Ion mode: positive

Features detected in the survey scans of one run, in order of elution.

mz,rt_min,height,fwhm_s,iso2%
97.075,10.55,4.8e3,6,-
788.620,10.56,5.3e3,5,-
437.195,10.57,6.2e3,6,-
243.941,10.58,2.5e3,3,-
359.240,10.58,1.2e4,3,-
121.966,10.58,1.2e4,2,-
149.931,10.58,9.3e3,2,-
229.139,10.58,8.2e3,3,-
326.876,10.58,6.8e3,3,-
185.115,10.58,6.8e3,4,-
301.075,10.58,5.1e3,3,-
441.297,10.58,4.1e3,2,-
100.112,10.58,3.9e3,6,-
447.903,10.58,3.8e3,2,-
338.340,10.58,3.7e3,8,-
425.214,10.58,3.5e3,2,-
191.128,10.58,3.2e3,6,-
316.927,10.58,3.1e3,2,-
605.439,10.58,2.8e3,3,-
561.415,10.58,2.8e3,3,-
217.104,10.59,1.1e4,3,-
713.443,10.59,9.7e3,2,-
148.087,10.59,8.1e3,3,-
532.382,10.59,7.9e3,4,-
189.114,10.59,6.4e3,3,-
177.113,10.59,3.4e3,7,-
175.097,10.59,2.5e3,7,-
213.110,10.59,3.6e3,2,-
393.210,10.60,1.4e4,1,-
858.593,10.60,1.3e4,2,-
432.169,10.60,1.2e4,1,-
896.544,10.60,1.2e4,2,-
721.474,10.60,1.1e4,2,-
309.088,10.60,9.3e3,2,-
771.501,10.60,6.3e3,2,-
306.892,10.60,4.6e3,5,-
784.866,10.60,1.4e4,1,-
764.055,10.60,1.2e4,1,97
843.531,10.60,8.8e3,1,-
786.071,10.60,8.3e3,1,-
802.518,10.60,7.4e3,3,-
216.950,10.60,6.4e3,2,-
868.536,10.60,6.4e3,2,-
974.487,10.60,5.4e3,1,-
544.339,10.60,3.3e3,2,-
463.742,10.61,1.5e4,2,-
838.628,10.61,1.4e4,2,-
394.749,10.61,1.4e4,2,-
395.758,10.61,1.4e4,2,-
797.624,10.61,1.4e4,2,-
339.220,10.61,1.4e4,2,-
425.786,10.61,1.3e4,2,-
336.221,10.61,1.3e4,2,-
257.939,10.61,1.2e4,3,-
736.586,10.61,1.1e4,2,-
730.584,10.61,1.0e4,2,-
410.760,10.61,1.0e4,2,-
361.271,10.61,1.0e4,2,-
490.812,10.61,9.6e3,2,-
717.584,10.61,9.6e3,2,-
772.061,10.61,9.3e3,2,-
346.256,10.61,8.9e3,2,-
794.073,10.61,8.8e3,1,-
331.843,10.61,8.6e3,11,-
364.263,10.61,8.1e3,2,-
860.612,10.61,8.0e3,2,-
822.642,10.61,7.9e3,2,-
473.736,10.61,7.6e3,2,-
750.040,10.61,7.4e3,1,-
218.908,10.61,7.1e3,2,-
199.951,10.61,7.0e3,2,-
788.045,10.61,6.9e3,2,-
240.965,10.61,6.7e3,2,-
738.527,10.61,6.7e3,3,-
396.265,10.61,6.7e3,2,-
360.845,10.61,6.5e3,4,-
416.791,10.61,6.4e3,2,-
370.748,10.61,6.2e3,2,-
529.729,10.61,5.9e3,2,-
343.789,10.61,5.8e3,2,-
383.789,10.61,5.8e3,2,-
293.177,10.61,5.5e3,1,-
422.230,10.61,4.8e3,2,-
583.509,10.61,4.1e3,2,-
401.876,10.61,3.7e3,2,-
605.552,10.61,1.3e4,3,-
472.732,10.61,1.3e4,2,-
242.913,10.61,1.3e4,5,-
143.980,10.61,1.2e4,2,-
380.268,10.61,1.1e4,2,-
405.787,10.61,1.1e4,2,-
299.889,10.61,1.1e4,3,-
408.772,10.61,9.5e3,2,-
700.533,10.61,8.8e3,2,-
820.484,10.61,8.0e3,1,-
471.723,10.61,7.7e3,2,-
377.740,10.61,6.7e3,2,-
599.504,10.61,6.3e3,3,-
463.258,10.61,5.9e3,3,-
486.741,10.61,5.3e3,2,-
801.682,10.61,5.1e3,1,-
611.540,10.61,5.1e3,2,-
549.490,10.61,4.4e3,3,-
801.056,10.61,4.3e3,1,-
481.725,10.61,4.2e3,3,-
406.749,10.62,1.2e4,2,-
337.180,10.62,1.2e4,2,-
335.165,10.62,1.1e4,3,-
485.743,10.62,9.7e3,2,-
625.514,10.62,8.1e3,3,-
378.209,10.62,7.9e3,2,-
393.741,10.62,6.7e3,2,-
481.231,10.62,6.1e3,2,-
480.722,10.62,5.8e3,2,-
173.928,10.62,5.2e3,2,-
484.731,10.62,4.5e3,2,-
479.722,10.62,3.9e3,3,-
389.722,10.62,3.8e3,2,-
202.895,10.62,3.7e3,14,-
458.714,10.62,3.3e3,2,-
925.508,10.62,3.2e3,4,-
246.861,10.62,1.1e4,3,-
379.251,10.62,1.0e4,2,-
167.985,10.62,8.0e3,4,-
434.303,10.62,7.3e3,3,-
419.758,10.62,6.6e3,2,-
265.900,10.62,6.4e3,8,-
376.821,10.62,3.6e3,3,-
211.954,10.62,3.0e3,8,-
432.284,10.62,3.0e3,3,-
953.437,10.63,1.3e4,1,-
955.431,10.63,7.7e3,1,-
981.450,10.63,6.6e3,1,-
135.992,10.63,5.8e3,3,-
363.787,10.63,5.3e3,17,-
466.216,10.63,4.6e3,2,-
217.107,10.63,4.5e3,2,-
197.916,10.63,4.4e3,4,-
327.200,10.63,4.3e3,3,-
213.887,10.63,4.0e3,3,-
494.238,10.63,3.8e3,3,-
227.945,10.63,3.2e3,15,-
126.970,10.63,1.5e4,4,-
943.398,10.63,1.3e4,2,-
225.911,10.63,1.3e4,3,-
277.860,10.63,1.0e4,3,-
303.883,10.63,1.0e4,6,-
163.098,10.63,8.6e3,8,-
969.415,10.63,7.8e3,1,-
254.915,10.63,7.3e3,3,-
971.419,10.63,7.0e3,1,-
155.975,10.63,6.2e3,6,-
279.859,10.63,6.0e3,3,-
243.919,10.63,5.2e3,2,-
189.113,10.63,5.2e3,4,-
223.987,10.63,5.1e3,8,-
363.793,10.63,4.1e3,4,-
127.456,10.63,3.5e3,7,-
359.817,10.63,3.5e3,3,-
100.512,10.63,3.4e3,3,-
150.994,10.63,3.2e3,2,-
493.736,10.63,2.9e3,2,-
281.858,10.63,2.6e3,3,-
207.125,10.63,2.5e3,3,-
133.927,10.64,1.1e4,3,-
91.505,10.64,9.3e3,6,-
129.952,10.64,8.3e3,24,-
108.961,10.64,6.5e3,5,-
231.141,10.64,5.9e3,5,-
149.081,10.64,5.4e3,7,-
297.869,10.64,4.8e3,2,-
263.888,10.64,4.6e3,3,-
201.974,10.64,4.5e3,3,-
295.867,10.64,3.3e3,3,-
94.967,10.64,3.3e3,3,-
69.994,10.64,3.1e3,3,-
99.512,10.64,7.4e3,6,-
90.008,10.64,5.9e3,10,-
156.986,10.64,5.8e3,6,-
294.865,10.64,5.6e3,4,-
296.859,10.64,3.7e3,3,-
72.937,10.64,3.7e3,24,-
293.856,10.64,2.9e3,2,-
252.971,10.64,2.9e3,3,-
68.994,10.65,1.3e4,9,-
98.512,10.65,1.2e4,14,-
278.894,10.65,9.0e3,2,-
127.967,10.65,8.6e3,3,-
186.954,10.65,6.8e3,6,-
136.463,10.65,5.9e3,6,-
184.985,10.65,4.3e3,4,-
117.959,10.65,3.6e3,7,-
88.509,10.65,3.2e3,8,-
147.970,10.65,2.5e3,6,-
125.082,10.66,9.6e3,7,-
165.112,10.66,7.6e3,5,-
245.914,10.66,4.4e3,7,-
262.919,10.66,3.6e3,7,-
189.960,10.66,3.3e3,3,-
388.842,10.66,3.2e3,14,-
